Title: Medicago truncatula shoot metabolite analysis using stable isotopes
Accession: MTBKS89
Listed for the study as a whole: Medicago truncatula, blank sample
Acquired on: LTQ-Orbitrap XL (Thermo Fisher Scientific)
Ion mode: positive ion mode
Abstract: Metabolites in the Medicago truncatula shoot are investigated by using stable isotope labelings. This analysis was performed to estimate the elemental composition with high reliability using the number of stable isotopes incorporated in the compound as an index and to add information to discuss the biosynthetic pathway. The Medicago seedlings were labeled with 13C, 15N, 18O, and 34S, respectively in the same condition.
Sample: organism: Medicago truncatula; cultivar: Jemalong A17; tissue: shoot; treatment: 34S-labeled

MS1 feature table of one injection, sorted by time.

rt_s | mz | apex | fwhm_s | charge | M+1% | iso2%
3079 | 783.502 | 4.4e5 | 25 | 1 | 47 | 13
3081 | 263.237 | 4.9e5 | 12 | 1 | 20 | -
3081 | 599.467 | 2.3e5 | 23 | 1 | 53 | 7
3081 | 245.226 | 1.7e5 | 12 | 1 | 20 | -
3085 | 375.268 | 3.3e5 | 13 | 1 | 25 | -
3087 | 754.544 | 3.4e5 | 30 | 1 | 45 | 11
3087 | 570.509 | 1.3e5 | 43 | 1 | 39 | -
3089 | 973.550 | 1.0e5 | 24 | 1 | 65 | 19
3098 | 738.549 | 1.0e5 | 33 | 1 | 51 | -
3102 | 393.279 | 4.0e5 | 11 | 1 | 33 | -
3105 | 336.326 | 2.3e5 | 16 | 1 | 23 | -
3105 | 930.615 | 2.0e5 | 22 | 1 | 55 | 15
3105 | 996.309 | 1.5e5 | 147 | - | - | -
3105 | 935.570 | 1.5e5 | 29 | 1 | 54 | 14
3111 | 824.552 | 6.4e5 | 25 | 1 | 45 | 10
3111 | 865.362 | 1.4e5 | 13 | 1 | 49 | -
3116 | 280.263 | 5.1e5 | 16 | 1 | 20 | -
3120 | 483.345 | 4.1e5 | 18 | 1 | 32 | 5
3120 | 443.352 | 3.1e5 | 18 | 1 | 32 | -
3120 | 885.330 | 2.3e5 | 13 | 1 | 53 | 15
3120 | 880.375 | 1.3e5 | 13 | 1 | 40 | -
3120 | 700.536 | 1.0e5 | 27 | - | - | -
3122 | 427.245 | 2.1e5 | 16 | 1 | 27 | -
3122 | 820.593 | 1.5e5 | 27 | 1 | 61 | 15
3125 | 997.310 | 1.5e5 | 135 | 1 | 65 | -
3125 | 885.552 | 1.3e5 | 172 | - | - | -
3129 | 584.423 | 2.0e5 | 30 | 1 | 26 | 15
3129 | 583.415 | 1.4e5 | 37 | - | - | -
3129 | 924.270 | 1.1e5 | 50 | 1 | 74 | -
3132 | 688.536 | 4.7e5 | 24 | 1 | 40 | 10
3134 | 710.518 | 1.2e5 | 24 | 1 | 42 | -
3148 | 827.492 | 3.8e5 | 16 | 1 | 52 | 15
3148 | 866.461 | 3.0e5 | 179 | 1 | 59 | -
3148 | 822.536 | 2.6e5 | 14 | 1 | 49 | 11
3148 | 401.284 | 1.8e5 | 14 | 1 | 34 | -
3153 | 554.176 | 5.4e5 | 11 | 1 | 28 | 22
3153 | 610.184 | 3.3e5 | 47 | 1 | 40 | 27
3153 | 371.101 | 2.3e5 | 13 | 1 | 30 | 15
3153 | 537.150 | 9.8e4 | 11 | 1 | 27 | 20
3164 | 1464.117 | 1.8e5 | 22 | 1 | 90 | 43
3166 | 352.321 | 1.5e5 | 21 | 1 | 27 | -
3172 | 441.336 | 2.7e5 | 13 | 1 | 32 | -
3172 | 463.318 | 1.2e5 | 13 | 1 | 34 | -
3179 | 880.375 | 9.5e4 | 11 | 1 | 48 | -
3181 | 431.377 | 1.3e5 | 40 | 1 | 27 | -
3183 | 615.498 | 2.7e5 | 23 | 1 | 41 | 10
3187 | 827.492 | 2.2e5 | 16 | 1 | 55 | 8
3191 | 617.420 | 6.7e5 | 14 | 1 | 44 | 9
3191 | 615.404 | 2.9e5 | 16 | 1 | 46 | -
3191 | 429.373 | 1.1e5 | 47 | 1 | 28 | -
3201 | 782.578 | 1.0e5 | 25 | 1 | 46 | -
3206 | 787.533 | 1.4e5 | 23 | 1 | 44 | 12
3208 | 829.507 | 3.7e5 | 18 | 1 | 50 | 10
3208 | 824.552 | 2.9e5 | 20 | 1 | 43 | 11
3208 | 733.478 | 9.5e4 | 31 | 1 | 42 | 12
3210 | 570.509 | 6.1e5 | 23 | 1 | 39 | 7
3219 | 700.536 | 2.0e5 | 16 | 1 | 36 | 7
3222 | 443.352 | 1.2e5 | 13 | 1 | 30 | -
3224 | 827.492 | 1.2e5 | 11 | 1 | 51 | 11
3228 | 813.491 | 1.4e5 | 58 | 1 | 56 | 11
3230 | 335.258 | 1.4e5 | 39 | 1 | 23 | -
3230 | 757.525 | 1.2e5 | 37 | 1 | 47 | 12
3232 | 820.593 | 6.4e5 | 29 | 1 | 56 | 14
3234 | 776.539 | 1.2e5 | 35 | 1 | 23 | 6
3238 | 565.404 | 1.1e5 | 18 | 1 | 42 | 10
3240 | 583.414 | 1.8e5 | 20 | 1 | 43 | 9
3240 | 595.472 | 1.1e5 | 35 | 1 | 42 | -
3244 | 775.535 | 2.2e5 | 37 | - | - | -
3261 | 866.461 | 9.6e4 | 57 | 1 | 62 | 34
3271 | 256.263 | 5.9e5 | 16 | 1 | 16 | -
3279 | 982.646 | 2.1e5 | 21 | 1 | 59 | 22
3282 | 987.601 | 1.8e5 | 23 | 1 | 66 | 21
3292 | 946.646 | 5.2e5 | 27 | 1 | 54 | 18
3292 | 951.601 | 5.0e5 | 27 | 1 | 53 | 17
3292 | 806.541 | 3.5e5 | 27 | 1 | 60 | 13
3292 | 789.515 | 1.0e5 | 25 | 1 | 50 | 18
3298 | 265.252 | 1.3e5 | 16 | 1 | 18 | -
3300 | 627.459 | 2.3e5 | 22 | 1 | 44 | 9
3304 | 623.407 | 1.1e5 | 17 | 1 | 37 | -
3306 | 645.470 | 2.0e5 | 32 | 1 | 41 | -
3309 | 804.568 | 2.2e5 | 42 | 1 | 44 | 14
3309 | 758.222 | 9.6e4 | 91 | - | - | -
3311 | 593.276 | 5.6e5 | 16 | 1 | 36 | 6
3315 | 798.609 | 4.3e5 | 42 | 1 | 49 | 21
3315 | 803.564 | 4.3e5 | 42 | - | - | -
3315 | 935.570 | 1.5e5 | 23 | 1 | 54 | 15
3315 | 930.615 | 1.5e5 | 23 | 1 | 54 | 14
3320 | 589.245 | 1.3e5 | 14 | 1 | 40 | -
3325 | 429.373 | 4.8e5 | 24 | 1 | 29 | 4
3327 | 850.251 | 2.5e5 | 24 | 1 | 63 | 40
3337 | 785.517 | 1.5e5 | 22 | 1 | 49 | 12
3337 | 780.562 | 1.5e5 | 22 | 1 | 51 | 13
3342 | 776.232 | 4.3e5 | 19 | 1 | 56 | 35
3342 | 583.415 | 2.9e5 | 24 | 1 | 37 | -
3342 | 623.407 | 1.3e5 | 24 | 1 | 49 | 10
3349 | 282.279 | 5.6e5 | 19 | 1 | 18 | -
3361 | 728.522 | 1.7e5 | 150 | 1 | 42 | -
3366 | 471.105 | 9.4e4 | 16 | 1 | 19 | 35
3368 | 733.478 | 1.0e5 | 147 | 1 | 51 | -
3379 | 601.425 | 2.6e5 | 29 | 1 | 42 | 8
3379 | 613.425 | 1.5e5 | 25 | 1 | 47 | 11
3379 | 640.436 | 1.0e5 | 27 | 1 | 47 | 12
3388 | 813.512 | 3.2e5 | 23 | 1 | 49 | 8
3390 | 808.557 | 2.4e5 | 20 | 1 | 53 | 9
3393 | 714.551 | 1.7e5 | 25 | 1 | 44 | 11
3397 | 1220.345 | 6.5e5 | 89 | 1 | 110 | 105
3402 | 945.554 | 1.5e5 | 18 | 1 | 52 | 20
3402 | 941.604 | 9.5e4 | 18 | 1 | 30 | -
3404 | 1225.341 | 1.2e5 | 91 | - | - | -
3407 | 621.271 | 2.2e5 | 14 | 1 | 42 | 9
3407 | 708.511 | 1.2e5 | 16 | 1 | 43 | 12
3407 | 763.517 | 1.0e5 | 18 | 1 | 44 | -
3409 | 934.646 | 2.4e5 | 16 | 1 | 56 | -
3409 | 680.480 | 1.8e5 | 19 | 1 | 43 | 10
3411 | 939.601 | 5.3e5 | 13 | 1 | 56 | -
3411 | 685.436 | 3.0e5 | 9 | - | - | -
3411 | 1225.301 | 2.2e5 | 9 | 1 | 114 | 108
3411 | 907.534 | 1.8e5 | 66 | - | - | -
3411 | 587.549 | 1.6e5 | 30 | - | - | -
3411 | 559.517 | 1.4e5 | 14 | - | - | -
3414 | 124.087 | 4.9e5 | 8 | - | - | -
3414 | 247.166 | 3.7e5 | 8 | - | - | -
3414 | 144.982 | 2.7e5 | 8 | - | - | -
3414 | 165.113 | 2.1e5 | 8 | - | - | -
3414 | 166.097 | 2.0e5 | 8 | - | - | -
3414 | 101.071 | 1.7e5 | 8 | - | - | -
3414 | 125.082 | 1.6e5 | 11 | - | - | -
3414 | 272.151 | 1.6e5 | 8 | - | - | -
3414 | 146.980 | 1.4e5 | 11 | - | - | -
3414 | 409.185 | 1.1e5 | 8 | - | - | -
